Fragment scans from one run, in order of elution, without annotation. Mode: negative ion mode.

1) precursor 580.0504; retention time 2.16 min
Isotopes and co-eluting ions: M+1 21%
strong (>30%): 580.0502
medium (5-30%): 367.0352
weak (<5%): 60.9189 78.9578 83.9880 151.0638 491.0457 531.1140 549.6174 559.0354 560.0457

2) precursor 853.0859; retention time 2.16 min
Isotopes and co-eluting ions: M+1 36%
strong (>30%): 219.1342 853.0844
medium (5-30%): 130.1444 213.0137 276.7950 435.3123 516.1799 655.1797 700.3882

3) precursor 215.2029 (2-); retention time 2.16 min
strong (>30%): 125.8724
medium (5-30%): 126.8802 157.8626 166.9924 182.8592 194.9871 219.1263
weak (<5%): 122.8934 127.8693 170.8707 195.0063

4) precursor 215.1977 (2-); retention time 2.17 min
strong (>30%): 125.8724
medium (5-30%): 126.8802 157.8624 166.9920 194.9875
weak (<5%): 122.8935 127.8695 170.8699 182.8589

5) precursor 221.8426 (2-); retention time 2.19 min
strong (>30%): 221.8425
medium (5-30%): 162.8385
weak (<5%): 154.0615 154.9919 176.8362 177.0349 184.8761 186.8727 194.0416 202.8869 203.8318 203.8760 204.8843 219.0138 219.0397

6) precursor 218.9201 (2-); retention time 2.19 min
strong (>30%): 160.8415 174.9897 178.9919 198.9816 198.9993 201.8345
medium (5-30%): 60.5649 127.8694 128.8699 129.8664 132.9903 135.0238 154.9912 170.9870 175.0376 190.9904 201.8784 202.8873

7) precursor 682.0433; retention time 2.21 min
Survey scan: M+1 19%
strong (>30%): 213.0145 453.0339 682.0450
medium (5-30%): 143.0109 219.1237 229.0088 239.0112 650.0571
weak (<5%): 55.0205 132.9135 257.0247 402.2468

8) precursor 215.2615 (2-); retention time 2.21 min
strong (>30%): 125.8724
medium (5-30%): 126.8804 157.8625 166.9923 194.9878
weak (<5%): 170.8699 182.8586

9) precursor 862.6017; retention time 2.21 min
strong (>30%): 215.1688
medium (5-30%): 86.0210 87.8726 124.9242 213.0139 215.1941 225.9101 745.6535

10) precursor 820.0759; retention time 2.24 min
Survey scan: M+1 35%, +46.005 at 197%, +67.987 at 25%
strong (>30%): 218.1829 820.0779
medium (5-30%): 363.7074 457.3260 634.8834

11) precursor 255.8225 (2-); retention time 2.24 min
strong (>30%): 219.8454

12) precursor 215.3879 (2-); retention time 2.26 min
strong (>30%): 125.8725
medium (5-30%): 126.8803 157.8626 166.9923 194.9875
weak (<5%): 170.8707 182.8601 219.1198

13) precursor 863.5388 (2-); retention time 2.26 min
strong (>30%): 169.3703 213.0126 219.1284 284.1812 344.0984 435.0183 497.8084 580.0473 650.0477 682.0462 740.5438 1230.9795

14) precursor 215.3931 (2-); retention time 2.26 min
strong (>30%): 125.8725 157.8627
medium (5-30%): 126.8803 166.9923 194.9869
weak (<5%): 122.8930 128.9950 170.8704 219.1017

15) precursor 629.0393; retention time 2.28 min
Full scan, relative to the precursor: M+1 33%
strong (>30%): 629.0394
medium (5-30%): 219.0293
weak (<5%): 61.9871 143.1106 146.9933 162.8384 258.0156 310.3091 461.0046 609.0308

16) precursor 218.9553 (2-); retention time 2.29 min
strong (>30%): 129.8668 160.8417 174.9898 178.9918 198.9816 198.9998 201.8348
medium (5-30%): 60.5657 127.8694 132.9902 154.9921 170.9871 175.0372 184.8767 185.2671 190.9906 201.8779 202.8873

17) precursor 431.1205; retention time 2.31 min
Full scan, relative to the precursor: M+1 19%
strong (>30%): 173.0581 199.0375 231.0751
medium (5-30%): 57.0086 60.9183 143.0497 160.8415 171.0565 231.0099 301.7043 390.9918 411.0022 431.1153
weak (<5%): 148.9097 150.1683 162.8387 187.0980 370.9976

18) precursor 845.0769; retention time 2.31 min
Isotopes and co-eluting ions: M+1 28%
strong (>30%): 60.9143 60.9177 80.9281 325.1859 493.7543 702.1720 761.1716 845.0775

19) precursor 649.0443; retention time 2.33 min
strong (>30%): 649.0464
medium (5-30%): 219.0018 435.0222
weak (<5%): 213.0145 228.1618 249.1274 268.2725 347.0106 367.0192 580.0522 629.0377

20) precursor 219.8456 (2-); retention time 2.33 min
strong (>30%): 219.8454
weak (<5%): 129.8665 160.8418 161.8567 166.8654 184.8762 201.8346 201.8792 202.8869 215.6159

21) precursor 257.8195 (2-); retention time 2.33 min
strong (>30%): 219.8455 221.8424
medium (5-30%): 215.3982

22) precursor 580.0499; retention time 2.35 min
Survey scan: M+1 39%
strong (>30%): 580.0499
medium (5-30%): 367.0348
weak (<5%): 60.9171 60.9202 230.9667 300.9076 491.0455 502.3125 511.0444 559.0372 560.0413

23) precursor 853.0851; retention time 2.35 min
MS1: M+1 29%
strong (>30%): 219.1346 853.0911
medium (5-30%): 60.5652 112.1718 126.6251 128.7424 237.5136

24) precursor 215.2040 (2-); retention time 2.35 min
strong (>30%): 125.8724
medium (5-30%): 126.8804 157.8626 166.9925 194.9874
weak (<5%): 122.8935 128.9951 170.8703 182.8593 219.1402

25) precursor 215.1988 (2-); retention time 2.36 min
strong (>30%): 125.8724
medium (5-30%): 126.8803 157.8625 166.9923 194.9872
weak (<5%): 122.8933 128.9946 170.8707 182.8594

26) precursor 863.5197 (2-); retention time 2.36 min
strong (>30%): 154.1750 301.7042 435.0206 629.0448 649.0471 702.0924 826.7839
medium (5-30%): 317.5075

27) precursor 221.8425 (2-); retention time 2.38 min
strong (>30%): 221.8425
weak (<5%): 154.9924 162.8388 176.8361 177.0345 184.8766 194.0417 202.8868 203.8324 203.8762 204.8833 217.0977 219.8449

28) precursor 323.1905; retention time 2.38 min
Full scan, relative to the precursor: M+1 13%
strong (>30%): 96.9592 323.1905
weak (<5%): 79.9567 122.9747 199.1709 216.9894 262.9938 283.0026 302.9889

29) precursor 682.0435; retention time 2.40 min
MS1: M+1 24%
strong (>30%): 213.0145 453.0335 682.0415
medium (5-30%): 60.9148 60.9182 143.0112 229.0102 239.0115 650.0501
weak (<5%): 71.9564 92.9952 99.1318 319.8499 373.2442

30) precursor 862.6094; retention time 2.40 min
strong (>30%): 215.1816
medium (5-30%): 110.8694 213.0144 215.1570 357.0439 533.0421

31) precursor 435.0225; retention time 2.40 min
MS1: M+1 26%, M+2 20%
strong (>30%): 435.0232
medium (5-30%): 215.9506
weak (<5%): 60.0737 233.0069 306.9994 327.0075 347.0117 367.0173 374.9899 395.0060 415.0156

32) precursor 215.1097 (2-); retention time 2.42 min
strong (>30%): 125.8724
medium (5-30%): 126.8805 157.8626 166.9922 182.8593 194.9873
weak (<5%): 122.8932 127.8702 128.9954 153.1276 195.0065 197.1177 219.1415

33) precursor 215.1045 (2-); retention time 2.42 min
strong (>30%): 125.8725
medium (5-30%): 126.8803 157.8626 166.9917 182.8600 194.9875
weak (<5%): 122.8934 128.9954 170.8704

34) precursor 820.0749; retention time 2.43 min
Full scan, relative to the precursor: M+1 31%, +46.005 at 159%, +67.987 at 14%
strong (>30%): 60.9157 702.2573 820.0742
medium (5-30%): 201.8766 266.1463 494.0046

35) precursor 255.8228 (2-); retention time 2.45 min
strong (>30%): 219.8455

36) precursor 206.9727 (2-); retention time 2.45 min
strong (>30%): 118.9922 162.9824
medium (5-30%): 125.8725 127.8695 159.8597 162.8384 163.8465 206.9714
weak (<5%): 75.0021 157.8629 174.8612

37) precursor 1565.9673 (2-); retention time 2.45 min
strong (>30%): 215.6707
medium (5-30%): 163.7963 469.1418 566.1417

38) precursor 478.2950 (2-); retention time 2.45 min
strong (>30%): 253.2175
medium (5-30%): 60.7740 78.9583 215.6508 215.6773 405.0705 478.2957
weak (<5%): 83.8974 91.5441 93.7672 95.5264 138.5023 160.8418

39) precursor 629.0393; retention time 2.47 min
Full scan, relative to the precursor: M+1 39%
strong (>30%): 629.0397
medium (5-30%): 219.1224
weak (<5%): 130.0231 220.0856 363.9076 589.0221

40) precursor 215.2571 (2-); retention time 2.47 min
strong (>30%): 125.8725
medium (5-30%): 126.8802 157.8625 194.9874 219.1273
weak (<5%): 122.8936 166.9924 170.8704

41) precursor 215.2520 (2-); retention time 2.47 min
strong (>30%): 125.8725 157.8626
medium (5-30%): 126.8803 166.9927 194.9871
weak (<5%): 122.8934 170.8707 182.8598

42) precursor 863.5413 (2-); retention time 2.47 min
strong (>30%): 172.3009 213.0134 367.0152 435.0192 580.0461 650.0483 701.9777 739.3676 1126.7971 1157.0872

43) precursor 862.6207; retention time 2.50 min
strong (>30%): 213.0149 216.9269
medium (5-30%): 72.1030 216.9015 774.8185

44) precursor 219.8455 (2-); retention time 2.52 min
strong (>30%): 219.8455
weak (<5%): 129.8665 160.8414 161.8562 184.8757 201.8341 201.8798 202.8869

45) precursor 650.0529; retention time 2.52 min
strong (>30%): 650.0513
medium (5-30%): 213.0147 435.0240 436.0253
weak (<5%): 98.1005 128.8438 328.0149 503.8343

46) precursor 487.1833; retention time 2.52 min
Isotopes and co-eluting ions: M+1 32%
strong (>30%): 73.0397 259.1070 487.1842
medium (5-30%): 85.0399 173.0578 218.1301 218.1563 320.2650
weak (<5%): 86.0929 247.0526

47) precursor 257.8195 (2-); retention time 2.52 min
strong (>30%): 219.8455 221.8425

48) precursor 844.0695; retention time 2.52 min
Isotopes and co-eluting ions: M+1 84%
strong (>30%): 60.9170 103.0100 133.9274 303.6965 330.9448 388.9471 498.1810 701.9189

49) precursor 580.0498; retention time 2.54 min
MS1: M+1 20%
strong (>30%): 580.0503
medium (5-30%): 367.0359
weak (<5%): 60.9189 60.9220 301.7086 491.0441 511.0281 559.0330 560.0442

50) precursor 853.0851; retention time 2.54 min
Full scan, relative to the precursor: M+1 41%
strong (>30%): 219.1362 853.0864
medium (5-30%): 85.9691 350.8875

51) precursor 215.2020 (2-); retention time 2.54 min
strong (>30%): 125.8725
medium (5-30%): 126.8804 157.8625 166.9921 194.9871
weak (<5%): 122.8937 170.8708 182.8594 219.1359

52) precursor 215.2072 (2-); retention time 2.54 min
strong (>30%): 125.8725
medium (5-30%): 126.8800 157.8625 194.9873
weak (<5%): 166.9924 170.8707 182.8586 219.1337

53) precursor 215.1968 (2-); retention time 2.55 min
strong (>30%): 125.8724
medium (5-30%): 126.8803 157.8626 166.9918 194.9878
weak (<5%): 122.8932 170.8703 182.8601 219.1193

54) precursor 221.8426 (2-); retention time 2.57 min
strong (>30%): 221.8424
weak (<5%): 154.9919 162.8386 176.8364 177.0339 184.8764 186.8728 194.0416 202.8871 203.8318 203.8756 204.8834 217.5210 219.8449

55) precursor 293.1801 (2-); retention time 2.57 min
strong (>30%): 96.9592 293.1797
medium (5-30%): 215.6759
weak (<5%): 252.9898 272.9980

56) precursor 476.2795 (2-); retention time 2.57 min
strong (>30%): 215.6736 279.2334 403.0729
medium (5-30%): 127.8695 128.8773 143.8643 159.8599
weak (<5%): 60.7718 160.8416 170.8893

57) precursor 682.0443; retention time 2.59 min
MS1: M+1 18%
strong (>30%): 213.0147 453.0338 682.0447
medium (5-30%): 92.9950 143.0106 215.9798 216.0056 239.0102 650.0522
weak (<5%): 238.2629 276.8288 316.3164

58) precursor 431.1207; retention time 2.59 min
strong (>30%): 173.0580 199.0374 231.0750
medium (5-30%): 143.0501 160.8418 171.0559 215.9494 215.9760 231.0109 390.9932 411.0065
weak (<5%): 112.0481 123.8892 187.0975 311.1727 372.1334

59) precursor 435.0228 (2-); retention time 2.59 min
strong (>30%): 435.0232
weak (<5%): 60.6138 93.0167 217.7545 301.7016 307.0002 327.0066 347.0121 354.9915 372.3564 374.9950 395.0040 415.0215

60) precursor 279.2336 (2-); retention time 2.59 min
strong (>30%): 279.2333
medium (5-30%): 96.9588 216.5691 238.9935
weak (<5%): 53.3093 53.3883 60.6812 66.8182 85.0714 104.8570 106.0269 162.8385 194.5987 216.5943 218.9877 243.8260 259.0000 261.8889

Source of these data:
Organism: Danio rerio
Instrument: Thermo Q Exactive HF-X Orbitrap
Method: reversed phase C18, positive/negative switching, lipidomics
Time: 4 weeks
Material: muscle
Genotype: tango2 mutant
Run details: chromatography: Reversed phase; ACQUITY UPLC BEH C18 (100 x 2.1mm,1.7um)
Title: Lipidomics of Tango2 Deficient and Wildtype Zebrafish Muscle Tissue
